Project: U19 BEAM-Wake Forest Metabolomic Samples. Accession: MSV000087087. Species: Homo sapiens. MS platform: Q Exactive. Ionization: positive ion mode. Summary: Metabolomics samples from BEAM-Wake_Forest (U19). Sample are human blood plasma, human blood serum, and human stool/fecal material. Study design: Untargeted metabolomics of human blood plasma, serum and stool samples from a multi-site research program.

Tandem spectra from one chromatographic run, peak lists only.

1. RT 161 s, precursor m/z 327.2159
Large at m/z 70.0654 72.0811 84.0809 89.0597 95.0492 99.0441 107.0856 109.0650 109.1013 116.0707 119.0859 121.1012 123.0807 125.0964 127.1121 137.0601 164.0706 165.0740 175.1483 189.1280 193.1593 327.2140.

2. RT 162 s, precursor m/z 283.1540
Large at m/z 81.0700 89.0597 93.0699 95.0492 95.0856 97.0649 99.0441 101.0597 107.0857 109.0650 111.0807 121.1015 123.0807 125.0964 139.0756 145.1014 172.1334 183.1021 247.1329 249.1483 265.1428 283.1529.

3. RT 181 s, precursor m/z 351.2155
Large at m/z 81.0701 93.0699 95.0856 99.0441 107.0856 109.0650 111.0805 121.0650 123.0444 123.0807 125.0963 137.0601 147.1173 149.0599 149.0963 153.0912 183.1021 209.1178 218.1288 236.1392 293.1750 351.2131.

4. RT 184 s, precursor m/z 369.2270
Large at m/z 81.0701 93.0699 95.0855 99.0441 101.0598 107.0857 111.0805 113.0962 123.0806 125.0964 133.1015 139.0756 141.0914 149.0962 167.1066 183.1018 189.1274 195.1022 209.1175 223.1328 333.2052 369.2247.

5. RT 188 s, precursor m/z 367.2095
Large at m/z 367.2090.
Small at m/z 81.0336 81.0700 95.0491 95.0856 99.0441 101.0597 107.0856 109.0648 111.0804 113.0598 119.0857 121.1012 123.0806 125.0964 127.0756 137.0601 183.1023 201.1127 251.1256 309.1670 349.1987.

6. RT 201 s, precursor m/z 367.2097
Large at m/z 99.0441 125.0963 367.2091.
Small at m/z 71.0494 81.0700 93.0699 95.0491 95.0855 105.0700 107.0857 109.0649 116.0708 119.0858 121.1015 127.0757 135.0807 147.1171 161.0960 165.0910 167.1068 183.1019 349.2009.

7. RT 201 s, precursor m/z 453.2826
Large at m/z 453.2818.
Small at m/z 70.0654 71.0494 81.0335 86.0965 93.0698 95.0492 95.0854 97.0649 99.0440 107.0855 109.1013 116.0706 121.0649 123.0807 124.0759 125.0963 145.1013 151.0753 159.1168 197.1287 435.2719.

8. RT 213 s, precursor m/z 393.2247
Large at m/z 81.0700 93.0700 107.0857 125.0965 135.0808 149.0235 375.2146 393.2248.
Small at m/z 85.0648 95.0492 95.0856 99.0441 109.1013 111.0805 120.0809 121.1016 123.0805 127.0754 127.1120 133.1014 145.1014 149.0963.

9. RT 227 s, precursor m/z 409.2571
Large at m/z 85.0648 95.0855 99.0441 107.0855 109.1012 125.0964 223.1302 409.2558.
Small at m/z 71.0494 93.0699 97.0648 105.0699 109.0648 119.0857 121.1012 123.0805 127.0755 127.1118 133.1015 135.0806 151.1120 349.2346.

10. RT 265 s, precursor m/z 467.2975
Large at m/z 81.0701 91.8878 95.0491 95.0855 109.1015 121.1015 125.0965 127.1117 145.1016 153.0911 365.2666 366.2699 450.3211 467.2972.
Small at m/z 93.0701 147.0803 147.1174 159.1169 166.0869 417.0971 420.2570 459.3290.

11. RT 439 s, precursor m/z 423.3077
Large at m/z 423.3075.
Small at m/z 57.0703 69.0702 81.0699 82.9450 89.0597 90.9766 95.0854 109.1013 121.1013 133.1013 161.1323 180.9897 221.0616 258.8517 300.7944 346.1960 359.7808 363.2867.
